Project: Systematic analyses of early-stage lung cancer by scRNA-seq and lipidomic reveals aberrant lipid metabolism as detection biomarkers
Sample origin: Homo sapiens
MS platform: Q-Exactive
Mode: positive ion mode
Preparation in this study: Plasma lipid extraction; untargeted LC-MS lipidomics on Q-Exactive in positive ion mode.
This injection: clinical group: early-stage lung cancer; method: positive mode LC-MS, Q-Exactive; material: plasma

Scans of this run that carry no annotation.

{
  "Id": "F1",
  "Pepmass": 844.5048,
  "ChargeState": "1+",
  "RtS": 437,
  "mz": [60.0815,86.0971,91.9284,91.9340,121.9797,125.0003,184.0739,251.0684,430.3495,672.9639],
  "relInt": [4,20,6,6,3,10,100,3,3,3]
}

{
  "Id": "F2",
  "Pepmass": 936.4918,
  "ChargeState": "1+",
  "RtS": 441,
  "mz": [71.0736,86.0972,90.9769,91.9319,125.0002,184.0738,185.0767,391.0785,413.6837,928.9225,936.4982],
  "relInt": [2,27,2,11,12,100,3,2,3,3,17]
}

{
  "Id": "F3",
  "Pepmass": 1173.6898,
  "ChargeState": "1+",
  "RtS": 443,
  "mz": [91.9309,219.1749,865.0384,940.6341,1145.6854,1173.6865],
  "relInt": [10,5,2,3,8,100]
}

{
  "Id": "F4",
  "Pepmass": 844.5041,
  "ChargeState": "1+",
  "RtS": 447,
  "mz": [86.0971,89.0122,91.9285,104.1080,125.0000,142.0011,184.0738,239.2008,247.0170,678.1732,844.5031],
  "relInt": [19,3,3,3,11,3,100,3,3,3,4]
}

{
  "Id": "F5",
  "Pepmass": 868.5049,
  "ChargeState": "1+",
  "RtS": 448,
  "mz": [86.0972,91.9315,102.1286,125.0003,184.0739,440.0989,840.3119,868.4981],
  "relInt": [23,4,3,14,100,4,4,18]
}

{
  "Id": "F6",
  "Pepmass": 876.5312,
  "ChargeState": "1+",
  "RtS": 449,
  "mz": [86.0972,91.9287,125.0002,184.0738,185.0770,876.5341],
  "relInt": [20,2,10,100,3,13]
}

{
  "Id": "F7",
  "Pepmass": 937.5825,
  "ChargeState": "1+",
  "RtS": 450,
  "mz": [71.0737,86.0971,91.9303,125.0000,184.0739,185.0773,219.1745,253.8009,259.1695,438.4727,637.4062,647.5654,681.1817,824.8607,937.5883],
  "relInt": [2,25,4,14,100,3,9,2,12,2,3,2,2,3,54]
}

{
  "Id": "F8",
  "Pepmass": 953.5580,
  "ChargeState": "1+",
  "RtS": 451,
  "mz": [86.0971,91.9288,91.9351,112.8438,125.0003,184.0741,331.2751,507.2230,953.5562],
  "relInt": [19,27,10,4,6,100,5,5,99]
}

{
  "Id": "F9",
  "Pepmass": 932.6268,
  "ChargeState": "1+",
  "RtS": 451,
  "mz": [86.0970,91.9306,125.0004,184.0740,188.0828,203.1071,259.1698,259.1978,260.1737,303.1309,572.8622],
  "relInt": [2,6,2,14,2,18,100,3,11,1,1]
}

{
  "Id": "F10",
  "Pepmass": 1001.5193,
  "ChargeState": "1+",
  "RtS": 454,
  "mz": [84.9120,86.0972,91.9273,91.9336,104.1077,125.0004,184.0736,185.0771,796.9333,1001.5168],
  "relInt": [100,7,3,6,1,2,30,2,1,27]
}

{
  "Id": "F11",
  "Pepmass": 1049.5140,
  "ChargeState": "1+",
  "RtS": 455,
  "mz": [86.0969,91.9300,132.9054,184.0739,1049.5167],
  "relInt": [2,1,100,12,15]
}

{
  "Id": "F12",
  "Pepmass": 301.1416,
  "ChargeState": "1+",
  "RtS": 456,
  "mz": [51.9349,61.8895,91.9276,91.9332,93.0578,101.9421,102.0917,106.0653,159.0122,164.9206,177.1130,263.7921,264.2372,301.1418],
  "relInt": [1,1,1,2,1,1,4,7,1,5,1,1,1,100]
}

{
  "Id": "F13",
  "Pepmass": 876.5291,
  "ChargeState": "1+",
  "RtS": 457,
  "mz": [71.0736,86.0972,98.9849,104.1076,125.0003,184.0739,185.0773,876.5293],
  "relInt": [1,18,1,2,10,100,2,12]
}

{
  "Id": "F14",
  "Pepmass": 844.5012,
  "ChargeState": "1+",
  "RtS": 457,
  "mz": [58.9918,59.0612,60.0814,71.0736,72.0878,86.0971,91.9330,125.0001,184.0739,642.6692,844.5018],
  "relInt": [2,2,4,3,2,20,5,12,100,2,14]
}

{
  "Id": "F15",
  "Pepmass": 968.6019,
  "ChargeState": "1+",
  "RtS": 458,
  "mz": [77.0812,86.0973,91.9309,124.9999,126.9832,163.1119,184.0739,185.0769,203.1071,259.1696,260.1716,326.9599,505.1920,561.2596,881.8185],
  "relInt": [1,15,16,9,2,2,67,2,18,100,5,2,2,2,2]
}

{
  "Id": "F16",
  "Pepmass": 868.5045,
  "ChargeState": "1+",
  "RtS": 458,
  "mz": [71.9885,86.0972,91.0549,91.9307,125.0000,150.9614,184.0740,302.8729,339.3421,344.8819,630.4066,714.5822,868.5042],
  "relInt": [3,22,3,5,12,3,100,3,3,3,3,3,21]
}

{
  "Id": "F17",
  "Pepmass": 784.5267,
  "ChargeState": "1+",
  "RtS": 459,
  "mz": [59.0611,60.0816,70.8820,86.0971,91.9298,125.0001,141.1807,184.0739,185.0770,752.7076,784.5311],
  "relInt": [4,2,2,18,18,8,2,100,3,2,4]
}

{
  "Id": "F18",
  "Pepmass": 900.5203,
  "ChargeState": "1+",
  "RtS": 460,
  "mz": [86.0973,88.0149,91.9301,125.0000,146.9811,184.0739,272.8246,331.7034,545.7293,900.5129],
  "relInt": [12,5,8,7,10,100,5,6,6,13]
}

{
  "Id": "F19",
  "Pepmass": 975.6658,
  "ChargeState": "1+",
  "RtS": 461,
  "mz": [71.0738,86.0973,91.9293,91.9343,96.9636,125.0003,134.8417,184.0740,442.2092,476.0414,697.4022,935.0007,937.5715,938.5755,939.5800,975.6643],
  "relInt": [4,25,10,4,3,13,3,100,4,4,4,4,13,19,6,15]
}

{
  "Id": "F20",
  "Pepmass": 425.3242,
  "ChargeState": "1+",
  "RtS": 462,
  "mz": [59.0612,88.1129,89.0601,89.1162,90.9774,425.3245],
  "relInt": [5,100,1,12,2,33]
}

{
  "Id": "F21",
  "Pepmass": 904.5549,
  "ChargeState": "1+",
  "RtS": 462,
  "mz": [86.0971,91.9315,104.1074,125.0001,184.0738,185.0768,198.0902,264.2789,904.5628],
  "relInt": [18,3,3,12,100,2,4,2,3]
}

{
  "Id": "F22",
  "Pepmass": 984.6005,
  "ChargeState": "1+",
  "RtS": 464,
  "mz": [86.0970,89.1105,91.9321,125.0005,161.8060,184.0737,188.0838,203.1070,221.0545,259.1488,259.1696,259.1975,260.1732,463.6678,539.2365,683.6910,792.0704,889.2852],
  "relInt": [8,1,6,3,1,29,3,19,1,2,100,3,13,2,2,2,2,2]
}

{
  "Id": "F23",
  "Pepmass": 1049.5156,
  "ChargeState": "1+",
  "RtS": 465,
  "mz": [86.0971,91.9304,125.0000,132.9054,184.0740,190.9463,396.8335,577.4905,608.7985,619.6417,703.2205,1049.5127],
  "relInt": [11,21,4,100,31,2,2,3,3,3,3,15]
}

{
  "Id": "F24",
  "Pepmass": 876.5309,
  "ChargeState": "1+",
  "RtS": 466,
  "mz": [86.0972,91.9270,91.9333,104.1075,125.0003,184.0739,185.0778,876.5289],
  "relInt": [19,1,3,1,10,100,1,12]
}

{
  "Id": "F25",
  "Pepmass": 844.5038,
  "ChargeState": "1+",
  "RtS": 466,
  "mz": [60.0816,62.0333,67.0394,69.0455,70.9991,71.0736,86.0972,91.9285,91.9335,104.1073,124.9997,184.0738,185.0772,204.9902,245.0603,313.1798,319.8778,399.8708,530.5459,844.5051],
  "relInt": [3,1,1,2,1,2,24,4,2,2,13,100,3,2,2,2,2,2,2,20]
}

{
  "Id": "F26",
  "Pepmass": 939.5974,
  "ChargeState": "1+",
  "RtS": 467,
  "mz": [86.0971,91.9311,98.9849,104.1079,124.9999,184.0738,185.0769,219.1748,289.7783,405.0113,646.6149,939.6025],
  "relInt": [19,10,2,2,11,100,3,16,3,3,2,83]
}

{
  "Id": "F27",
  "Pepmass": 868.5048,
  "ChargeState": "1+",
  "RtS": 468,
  "mz": [86.0971,91.9299,124.9998,184.0738,330.0756,824.8018,833.2387,868.4974],
  "relInt": [22,12,5,100,3,3,3,15]
}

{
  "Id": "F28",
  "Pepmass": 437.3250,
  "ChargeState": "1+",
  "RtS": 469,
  "mz": [52.0344,57.0704,59.0614,60.0816,70.1034,71.0864,88.1127,89.0602,91.9324,102.1284,195.1237,239.1471,400.3490,437.3248],
  "relInt": [1,1,1,2,1,1,1,2,5,38,1,1,1,100]
}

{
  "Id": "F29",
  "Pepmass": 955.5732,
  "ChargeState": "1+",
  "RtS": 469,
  "mz": [86.0970,91.9277,91.9336,125.0003,125.0408,184.0740,416.6717,417.8829,462.9518,712.3828,934.4228,955.5751],
  "relInt": [20,9,14,9,4,100,4,4,4,4,5,64]
}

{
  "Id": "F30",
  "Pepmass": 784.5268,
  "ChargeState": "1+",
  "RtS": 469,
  "mz": [59.0610,60.0816,86.0972,91.9272,91.9338,124.9999,184.0739,185.0767,190.9390,243.9414,525.9664,734.1290,784.5299],
  "relInt": [2,3,14,6,11,8,100,3,2,2,2,2,7]
}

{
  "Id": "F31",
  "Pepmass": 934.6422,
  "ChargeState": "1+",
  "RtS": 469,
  "mz": [71.0733,79.9362,83.0500,86.0971,107.0497,124.9999,130.8999,163.1121,184.0739,185.0772,219.1747,259.1690,266.7479,375.9041,415.1764,457.0119,471.2387,527.3013,552.9196,657.6230,693.3622],
  "relInt": [3,2,3,20,5,5,2,10,100,3,12,5,3,3,11,3,4,6,3,3,10]
}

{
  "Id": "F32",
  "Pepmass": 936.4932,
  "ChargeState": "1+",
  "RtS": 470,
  "mz": [66.0436,73.0290,76.0843,86.0972,91.9309,102.1220,125.0001,160.0862,184.0739,471.4955,900.4969,936.4885],
  "relInt": [2,3,3,29,3,2,13,3,100,3,3,18]
}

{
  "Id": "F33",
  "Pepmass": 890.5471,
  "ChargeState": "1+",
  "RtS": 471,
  "mz": [73.0293,86.0972,91.9296,117.1277,125.0005,139.0157,184.0739,185.0766,198.0893,259.1706,278.9130,617.7244,806.6355,890.5507],
  "relInt": [1,22,5,1,11,2,100,2,14,2,1,1,1,15]
}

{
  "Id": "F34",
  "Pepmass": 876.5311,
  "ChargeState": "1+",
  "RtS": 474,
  "mz": [86.0972,91.9321,125.0003,184.0738,185.0768,876.5291],
  "relInt": [17,3,11,100,3,13]
}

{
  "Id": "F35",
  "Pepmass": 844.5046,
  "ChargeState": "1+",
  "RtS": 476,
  "mz": [60.0816,65.8943,70.0059,86.0973,91.9283,91.9333,104.1080,125.0005,184.0738,185.0772,302.3121,327.3951,844.5020],
  "relInt": [3,1,1,24,3,3,2,12,100,3,2,2,19]
}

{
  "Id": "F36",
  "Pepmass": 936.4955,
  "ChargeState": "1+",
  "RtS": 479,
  "mz": [74.0517,86.0973,121.0019,125.0001,184.0739,205.0219,448.9108,495.5626,615.4487,733.7812,936.4914],
  "relInt": [3,28,2,16,100,3,3,3,3,3,22]
}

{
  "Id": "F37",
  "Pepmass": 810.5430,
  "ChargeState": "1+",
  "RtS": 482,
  "mz": [60.0817,86.0972,104.1073,125.0001,184.0738,185.0779,810.5406],
  "relInt": [3,16,2,8,100,3,11]
}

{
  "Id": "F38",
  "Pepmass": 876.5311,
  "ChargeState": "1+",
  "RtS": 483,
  "mz": [71.0736,86.0972,91.9272,91.9333,125.0002,184.0497,184.0739,185.0776,197.1591,876.5303],
  "relInt": [1,21,1,4,12,1,100,1,1,12]
}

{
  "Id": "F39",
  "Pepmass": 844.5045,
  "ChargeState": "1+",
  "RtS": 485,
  "mz": [59.0612,60.0816,71.0737,86.0973,91.9318,104.1076,125.0003,136.9952,184.0739,185.0767,339.2238,655.7590,841.1853,844.5051],
  "relInt": [1,2,1,25,4,2,12,1,100,1,1,1,1,17]
}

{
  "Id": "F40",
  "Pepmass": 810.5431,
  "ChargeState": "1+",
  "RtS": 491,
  "mz": [59.0611,60.0816,86.0972,91.9330,125.0004,134.0748,184.0739,185.0772,810.5408],
  "relInt": [1,4,16,2,9,1,100,1,11]
}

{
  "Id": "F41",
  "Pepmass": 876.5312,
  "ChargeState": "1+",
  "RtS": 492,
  "mz": [62.9920,69.9654,73.0292,86.0972,91.9301,125.0000,184.0738,292.9500,331.9272,382.3114],
  "relInt": [2,2,2,18,3,12,100,2,2,2]
}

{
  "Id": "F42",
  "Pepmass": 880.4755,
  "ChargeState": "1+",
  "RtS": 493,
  "mz": [86.0972,91.9293,104.1085,125.0003,184.0739,185.0770,297.7292,330.1136,405.3341,549.4092,689.7256,778.6127,826.2383,880.4748],
  "relInt": [22,4,2,17,100,4,2,2,2,2,2,2,2,11]
}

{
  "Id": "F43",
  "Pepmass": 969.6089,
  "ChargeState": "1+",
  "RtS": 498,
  "mz": [68.9891,86.0971,91.9309,104.1069,125.0000,184.0737,219.1742,259.1706,260.1728,369.2039,509.7225,613.8983,828.9448,842.7996,893.7391,969.6108],
  "relInt": [3,21,4,4,13,100,6,7,4,3,3,3,3,4,3,63]
}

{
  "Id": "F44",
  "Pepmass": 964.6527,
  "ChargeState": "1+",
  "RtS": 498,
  "mz": [86.0973,91.9288,91.9337,125.0001,138.0947,161.0957,163.1122,184.0739,188.0831,203.1069,204.2380,259.1487,259.1698,259.1976,260.1735,306.0369,366.0316],
  "relInt": [6,2,1,3,1,2,2,24,2,17,1,2,100,3,9,1,2]
}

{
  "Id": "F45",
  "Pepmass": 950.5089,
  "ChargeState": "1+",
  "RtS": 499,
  "mz": [86.0971,91.9283,104.1073,125.0000,184.0739,185.0773,198.0899,212.1020,244.2596,700.1877,719.1524,785.7631,889.4734,950.5059],
  "relInt": [30,4,3,15,100,5,3,3,3,3,3,3,3,19]
}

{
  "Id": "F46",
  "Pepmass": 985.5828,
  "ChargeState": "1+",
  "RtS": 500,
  "mz": [72.0193,86.0974,91.9296,125.0006,133.8948,162.1969,184.0739,198.0898,198.1070,259.1712,269.8226,347.1458,381.0182,759.9739,985.5832],
  "relInt": [3,33,20,14,3,3,100,6,4,3,3,3,3,4,59]
}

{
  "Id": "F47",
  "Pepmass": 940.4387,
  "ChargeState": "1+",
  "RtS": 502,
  "mz": [86.0972,91.9307,104.1079,125.0005,184.0740,185.0776,225.0004,316.0004,881.4726,882.4780,940.4341],
  "relInt": [28,3,1,14,100,3,2,1,2,3,15]
}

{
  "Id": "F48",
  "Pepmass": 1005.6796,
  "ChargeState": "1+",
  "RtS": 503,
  "mz": [71.0739,86.0974,91.9270,91.9335,118.9346,125.0004,146.8788,184.0740,198.0898,225.9688,260.1466,271.7878,434.6509,441.7451,590.1221,713.5348,967.5975,968.5953,969.5706],
  "relInt": [2,41,4,11,2,18,2,100,3,2,2,3,3,2,2,5,7,7,5]
}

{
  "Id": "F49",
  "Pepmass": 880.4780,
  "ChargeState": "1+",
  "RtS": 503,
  "mz": [71.0736,86.0972,91.9304,104.1076,125.0003,184.0739,185.0775,880.4802],
  "relInt": [1,19,5,1,11,100,3,9]
}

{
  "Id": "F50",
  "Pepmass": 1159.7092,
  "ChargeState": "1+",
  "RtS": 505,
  "mz": [86.0973,91.9280,91.9342,128.8495,128.8596,128.9706,184.0748,203.1088,203.1450,219.1751,259.1710,301.1791,329.2405,369.2055,489.2444,575.3371,677.3687,881.5162,882.5267,938.5775,1131.9951,1159.7079],
  "relInt": [1,4,5,2,4,2,4,1,1,12,4,1,1,3,1,1,2,3,3,1,1,100]
}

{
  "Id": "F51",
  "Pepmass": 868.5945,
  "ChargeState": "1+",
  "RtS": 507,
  "mz": [71.0738,86.0972,91.9281,91.9343,104.1077,125.0003,146.9823,184.0738,185.0769,810.5440,811.5433],
  "relInt": [1,18,3,3,1,11,2,100,3,14,4]
}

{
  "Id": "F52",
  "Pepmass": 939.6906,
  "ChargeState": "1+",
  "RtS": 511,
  "mz": [71.9384,86.0972,91.9284,91.9347,109.1021,125.0003,127.1122,146.9823,184.0739,184.1313,185.0761,233.8427,253.7913,327.2527,329.1732,349.2348,469.3304,470.3333,493.3511,494.3539,542.2853,882.4747],
  "relInt": [1,27,7,3,1,13,5,1,100,2,2,1,1,8,1,6,67,8,49,12,1,2]
}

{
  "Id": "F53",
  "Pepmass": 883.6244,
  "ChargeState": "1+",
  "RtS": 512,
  "mz": [71.0736,86.0971,87.1004,91.9326,104.1075,125.0004,127.1121,184.0738,185.0775,186.0782,301.1432,327.2540,349.2342,413.2675,414.2695,493.3508,494.3542],
  "relInt": [1,22,1,4,2,11,1,100,8,1,1,3,3,19,4,22,3]
}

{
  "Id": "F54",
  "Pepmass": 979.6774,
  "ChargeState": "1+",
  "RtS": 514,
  "mz": [86.0972,91.9283,91.9341,125.0001,184.0739,241.2691,338.6628,355.4260,509.3247,510.3251,578.3243],
  "relInt": [23,9,6,16,100,3,4,3,100,16,4]
}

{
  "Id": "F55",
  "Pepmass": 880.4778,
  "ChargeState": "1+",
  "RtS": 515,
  "mz": [86.0972,91.9316,98.9848,125.0003,184.0738,185.0765,327.2550,493.3508,494.3554,880.4829],
  "relInt": [17,5,1,11,100,3,1,6,3,11]
}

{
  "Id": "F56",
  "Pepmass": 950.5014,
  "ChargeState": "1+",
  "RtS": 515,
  "mz": [86.0972,91.9285,125.0002,127.0388,160.8600,184.0739,185.0774,198.0899,318.7685,510.3802,562.5514,642.8522,950.5006],
  "relInt": [23,14,10,2,3,100,10,5,2,3,3,3,18]
}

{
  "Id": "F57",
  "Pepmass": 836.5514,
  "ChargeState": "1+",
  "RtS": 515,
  "mz": [59.0614,71.9787,86.0972,91.9271,91.9333,125.0001,159.8907,184.0739,185.0780,214.9303,314.0590,362.9123,410.0438,467.6724,836.5439],
  "relInt": [2,2,19,4,15,9,2,100,3,2,2,2,2,2,5]
}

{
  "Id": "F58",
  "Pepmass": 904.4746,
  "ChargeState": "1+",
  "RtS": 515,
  "mz": [86.0973,91.9303,97.9608,98.9850,125.0008,140.0077,184.0739,185.0777,221.9667,235.0314,276.8495,367.7999,496.5247,904.4802],
  "relInt": [26,24,2,2,7,2,100,3,3,2,3,3,3,4]
}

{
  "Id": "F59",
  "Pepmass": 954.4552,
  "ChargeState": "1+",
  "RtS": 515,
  "mz": [74.9212,86.0973,91.9324,92.8866,124.0667,125.0001,165.0415,171.1067,184.0740,352.0868,354.3221,384.9426,404.0287,569.2204,601.8983],
  "relInt": [2,34,4,3,3,17,3,3,100,3,3,3,3,4,4]
}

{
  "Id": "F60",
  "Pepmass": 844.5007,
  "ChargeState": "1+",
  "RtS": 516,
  "mz": [59.0614,60.0816,67.9709,86.0972,91.9315,104.1078,125.0004,160.0347,184.0739,185.0776,293.2797,787.7446,844.5055],
  "relInt": [1,2,1,24,5,2,11,1,100,3,2,2,20]
}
